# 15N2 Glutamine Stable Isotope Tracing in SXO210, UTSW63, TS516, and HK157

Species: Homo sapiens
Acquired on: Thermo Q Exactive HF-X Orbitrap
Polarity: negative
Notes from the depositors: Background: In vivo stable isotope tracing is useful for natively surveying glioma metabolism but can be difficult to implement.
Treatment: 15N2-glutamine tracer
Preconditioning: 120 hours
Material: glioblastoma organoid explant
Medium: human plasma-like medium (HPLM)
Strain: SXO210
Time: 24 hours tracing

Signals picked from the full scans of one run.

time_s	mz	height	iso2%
660	155.038	7.0e4	-
660	307.074	6.3e4	-
661	286.912	1.4e5	-
661	220.887	7.9e4	-
661	156.994	7.5e4	-
661	197.958	7.1e4	-
661	156.944	6.8e4	-
661	440.884	6.8e4	-
661	312.172	6.4e4	-
661	299.027	6.2e4	-
663	165.016	1.1e6	-
663	232.925	4.9e5	-
663	94.993	1.5e5	-
663	418.902	7.7e4	-
663	224.166	6.4e4	-
664	142.020	1.7e5	-
664	114.936	1.5e5	-
664	338.985	1.4e5	-
664	141.056	6.5e4	-
664	80.917	6.4e4	-
664	366.987	6.2e4	-
665	154.947	7.7e5	-
665	292.946	8.4e4	-
666	73.029	4.0e5	-
666	140.012	6.0e4	-
667	77.040	3.5e5	-
667	310.902	1.1e5	-
667	168.989	9.7e4	-
667	89.026	8.2e4	-
667	87.020	7.3e4	-
667	200.912	6.4e4	-
667	234.976	5.5e4	-
668	98.025	2.0e5	-
668	178.934	5.7e4	-
668	300.492	5.6e4	-
670	165.006	3.0e5	-
670	112.052	2.0e5	-
670	189.041	1.6e5	-
670	156.961	8.2e4	-
670	174.962	7.5e4	-
671	165.016	1.2e6	-
672	121.033	2.1e5	-
672	85.030	1.1e5	-
672	286.974	6.0e4	-
673	121.027	2.0e5	-
673	254.961	1.0e5	-
673	302.891	9.0e4	-
673	184.976	8.3e4	-
673	260.976	6.0e4	-
674	386.034	3.7e5	-
674	165.007	2.8e5	-
674	173.009	2.4e5	-
674	142.996	1.7e5	-
674	114.936	1.7e5	-
674	292.892	1.2e5	-
674	155.947	8.7e4	-
674	282.958	8.7e4	-
674	288.909	8.1e4	-
674	140.986	7.0e4	-
674	339.993	5.7e4	-
675	235.954	9.4e4	-
675	99.009	8.1e4	-
676	129.019	1.3e5	-
676	213.086	7.8e4	-
676	157.062	5.6e4	-
678	114.936	1.5e5	-
678	360.971	9.5e4	-
678	282.208	7.1e4	-
678	238.109	6.3e4	-
678	94.030	6.0e4	-
678	166.064	5.9e4	-
679	338.989	7.7e5	-
679	175.025	3.5e5	-
679	225.210	1.9e5	-
679	121.026	1.7e5	-
679	280.958	7.8e4	-
679	94.038	6.4e4	-
680	165.010	1.7e5	-
680	134.047	9.4e4	-
681	236.871	7.3e5	-
681	165.037	2.1e5	-
681	235.872	6.9e4	-
682	234.872	1.2e6	-
682	162.894	9.9e5	-
682	242.873	7.7e5	-
682	159.894	6.8e5	-
682	156.895	6.1e5	-
682	318.848	4.2e5	-
682	164.896	4.0e5	-
682	161.894	3.9e5	-
682	312.850	3.5e5	-
682	315.849	2.7e5	-
682	131.083	1.7e5	-
682	317.849	1.6e5	-
682	204.904	9.4e4	-
682	319.848	6.1e4	-
682	158.127	5.8e4	-
683	160.893	6.7e5	-
683	158.893	3.3e5	-
683	320.850	1.8e5	-
683	241.871	1.1e5	-
683	164.983	7.2e4	-
685	316.848	2.8e5	-
685	121.032	2.1e5	-
685	314.848	1.8e5	-
685	422.088	1.6e5	-
685	138.988	6.5e4	-
685	318.922	6.2e4	-
687	99.009	7.0e4	-
687	87.047	6.8e4	-
688	121.027	2.1e5	-
689	165.001	1.3e5	-
689	286.917	6.5e4	-
689	328.985	6.3e4	-
689	297.244	5.6e4	-
690	77.040	2.8e5	-
690	369.000	1.6e5	-
690	327.181	7.9e4	-
690	234.922	7.7e4	-
690	118.051	6.2e4	-
691	165.058	1.2e6	-
691	181.010	3.1e5	-
691	89.026	1.1e5	-
691	156.994	8.7e4	-
691	185.082	7.1e4	-
691	147.030	6.2e4	-
691	84.009	5.7e4	-
693	238.994	6.0e4	-
693	127.040	5.5e4	-
694	161.046	6.9e4	-
694	164.462	6.8e4	-
694	233.979	5.9e4	-
695	77.040	2.7e5	-
695	225.208	2.1e5	-
695	119.012	9.9e4	-
695	538.861	5.6e4	-
696	98.967	1.4e5	-
696	158.989	1.2e5	-
696	278.929	7.6e4	-
697	99.009	8.9e4	-
697	155.038	7.2e4	-
697	239.140	5.6e4	-
698	94.993	2.6e5	-
698	165.002	2.2e5	-
698	220.945	1.7e5	-
700	313.053	8.4e4	-
700	161.009	7.9e4	-
700	260.976	5.6e4	-
701	165.037	2.3e5	-
701	165.040	1.0e5	-
702	76.970	1.9e5	-
702	194.956	1.7e5	-
702	124.004	6.7e4	-
703	99.926	1.5e5	-
703	116.952	1.3e5	-
703	156.944	6.9e4	-
703	112.040	6.7e4	-
703	116.072	5.8e4	-
704	87.045	6.5e5	-
704	194.910	2.9e5	-
704	165.031	2.8e5	-
704	109.041	1.9e5	-
704	136.991	1.3e5	-
704	165.040	1.2e5	-
704	99.020	9.6e4	-
704	344.959	8.6e4	-
704	139.007	7.0e4	-
704	337.898	6.8e4	-
705	121.005	4.0e5	-
705	155.947	7.3e4	-
705	96.977	6.6e4	-
705	80.917	5.7e4	-
706	165.023	8.6e5	-
706	77.040	2.4e5	-
706	194.855	1.8e5	-
706	170.943	9.3e4	-
708	165.059	9.2e5	-
708	176.895	1.6e5	-
708	222.028	6.4e4	-
709	165.984	1.1e5	-
709	116.934	9.9e4	-
709	112.004	7.4e4	-
710	98.025	2.1e5	-
710	225.210	1.2e5	-
710	579.028	9.2e4	-
710	127.040	6.4e4	-
711	194.856	1.9e5	-
711	176.895	1.7e5	-
711	194.901	1.3e5	-
711	163.004	5.7e4	-
712	340.924	1.6e5	-
712	328.985	6.4e4	-
712	204.913	6.0e4	-
713	194.957	1.8e5	-
715	165.059	1.2e6	-
715	165.016	9.4e5	-
715	164.978	4.0e5	-
715	168.989	8.0e4	-
716	165.007	1.9e5	-
716	102.064	1.6e5	-
716	223.020	1.4e5	-
716	138.988	6.5e4	-
717	225.208	2.0e5	-
717	236.919	8.2e4	-
718	165.058	9.6e5	-
718	165.011	1.8e5	-
718	159.066	7.3e4	-
718	116.934	7.0e4	-
719	113.061	6.9e4	-
719	80.012	6.9e4	-
719	225.062	6.8e4	-
719	149.945	6.3e4	-
720	121.039	1.4e5	-
720	302.948	9.7e4	-
722	73.030	4.2e5	-
723	155.005	2.9e5	-
723	94.993	2.8e5	-
723	165.003	1.9e5	-
723	165.039	1.5e5	-
723	119.037	1.5e5	-
723	99.009	9.3e4	-
723	96.977	8.9e4	-
723	242.967	5.9e4	-
724	130.051	6.9e4	-
725	100.986	2.7e5	-
725	165.031	2.4e5	-
725	330.922	5.9e4	-
726	121.005	3.9e5	-
726	194.902	2.2e5	-
726	202.943	6.8e4	-
726	121.037	6.3e4	-
727	115.004	9.4e4	-
727	131.071	6.8e4	-
727	156.994	6.3e4	-
727	158.994	6.2e4	-
727	259.921	5.8e4	-
728	194.908	8.0e5	-
728	166.054	6.5e5	-
728	77.040	2.7e5	-
728	165.027	1.9e5	-
728	119.037	1.8e5	-
728	238.109	5.9e4	-
730	165.060	1.2e6	-
730	164.981	1.1e6	-
730	116.930	3.0e5	-
730	165.006	2.5e5	-
730	194.901	2.4e5	-
730	116.925	1.4e5	-
730	165.578	8.0e4	-
730	164.462	7.1e4	-
730	99.009	6.5e4	-
731	196.903	6.0e5	-
731	119.059	1.4e5	-
731	348.866	6.8e4	-
731	300.490	6.6e4	-
732	165.058	1.1e6	-
732	94.993	3.2e5	-
732	352.858	1.1e5	-
732	440.884	5.8e4	-
733	121.054	3.0e5	-
733	194.956	2.8e5	-
733	265.948	2.6e5	-
733	116.952	2.1e5	-
733	165.031	1.7e5	-
733	196.065	6.8e4	-
733	255.238	5.9e4	-
734	274.880	4.6e5	-
734	270.889	3.8e5	-
734	266.943	1.1e5	-
734	103.040	7.3e4	-
734	215.068	5.5e4	-
735	225.209	2.4e5	-
735	158.970	2.3e5	-
735	99.009	9.9e4	-
735	143.916	8.7e4	-
735	156.994	8.6e4	-
735	214.859	8.3e4	-
735	236.888	6.8e4	-
737	136.892	5.6e5	-
737	145.098	5.4e5	-
737	118.927	4.9e5	-
737	94.994	3.6e5	-
737	265.945	3.5e5	-
737	99.926	3.0e5	-
737	165.032	2.4e5	-
737	351.861	2.3e5	-
737	165.007	2.1e5	-
737	262.950	1.8e5	-
737	94.996	8.8e4	-
737	177.903	7.9e4	-
738	216.854	7.5e5	-
738	294.831	6.6e5	9
738	217.854	1.9e5	-
738	132.900	1.1e5	-
738	164.463	5.9e4	-
738	121.022	5.8e4	-
739	114.934	8.7e5	-
739	194.855	2.9e5	-
739	116.905	2.7e5	-
739	135.895	2.1e5	-
739	316.890	1.4e5	-
739	428.838	1.2e5	-
739	193.911	8.7e4	-
739	137.892	7.9e4	-
739	192.915	6.0e4	-
739	116.938	6.0e4	-
739	220.914	6.0e4	-
739	115.921	5.9e4	-
740	194.901	2.0e5	-
740	165.009	1.8e5	-
740	274.888	1.5e5	-
740	165.040	1.4e5	-
740	116.926	1.3e5	-
740	138.911	6.6e4	-
740	116.935	6.5e4	-
741	350.861	9.1e5	-
741	194.901	2.1e5	-
741	176.895	2.0e5	-
741	290.894	1.3e5	-
741	173.082	6.6e4	-
742	227.102	1.6e5	-
742	307.080	6.8e4	-
742	278.929	6.1e4	-
742	94.982	5.7e4	-
742	470.895	5.7e4	-
743	144.975	1.7e5	-
743	119.011	1.4e5	-
743	159.893	1.0e5	-
743	157.006	7.9e4	-
743	372.809	7.4e4	-
743	272.800	6.0e4	-
745	165.059	1.1e6	-
745	194.957	2.7e5	-
745	197.903	9.6e4	-
745	99.009	8.4e4	-
745	313.053	7.4e4	-
745	155.038	6.5e4	-
745	197.958	5.8e4	-
746	89.026	8.9e4	-
746	300.492	7.0e4	-
746	80.012	6.2e4	-
746	128.038	5.5e4	-
747	165.001	2.0e5	-
747	344.958	7.6e4	-
748	116.931	1.5e5	-
748	113.024	1.1e5	-
748	241.217	9.9e4	-
748	185.118	7.6e4	-
748	286.974	6.9e4	-
748	138.911	6.4e4	-
748	328.985	5.5e4	-
749	164.979	1.2e6	-
749	209.009	2.7e5	-
749	309.171	1.0e5	-
749	116.072	7.5e4	-
749	124.004	7.1e4	-
749	94.030	5.5e4	-
750	297.153	1.6e5	-
750	352.997	7.3e4	-
751	165.015	7.8e5	-
751	165.007	2.5e5	-
751	246.981	1.4e5	-
751	121.039	7.9e4	-
751	156.994	7.4e4	-
753	99.926	1.2e5	-
753	99.009	7.9e4	-
753	139.976	6.7e4	-
753	153.031	6.6e4	-
754	165.015	8.3e5	-
754	94.996	7.7e4	-
755	194.910	3.9e5	-
755	194.856	1.2e5	-
755	116.906	9.3e4	-
755	86.025	8.0e4	-
755	310.902	7.2e4	-
755	286.917	6.7e4	-
755	164.463	6.3e4	-
756	94.994	3.2e5	-
756	165.004	1.2e5	-
756	233.924	7.2e4	-
757	194.909	3.8e5	-
757	118.993	1.2e5	-
757	95.025	9.0e4	-
757	237.871	6.0e4	-
758	94.993	4.2e5	-
758	112.937	3.2e5	-
758	112.986	1.6e5	-
758	119.011	1.3e5	-
758	164.941	7.2e4	-
758	155.947	6.0e4	-
760	165.035	1.9e5	-
760	165.578	9.4e4	-
760	164.463	8.3e4	-
761	114.934	2.9e5	-
761	165.031	2.4e5	-
761	157.994	8.3e4	-
762	255.108	2.2e5	-
762	165.037	1.6e5	-
762	119.032	1.0e5	-
762	120.972	9.5e4	-
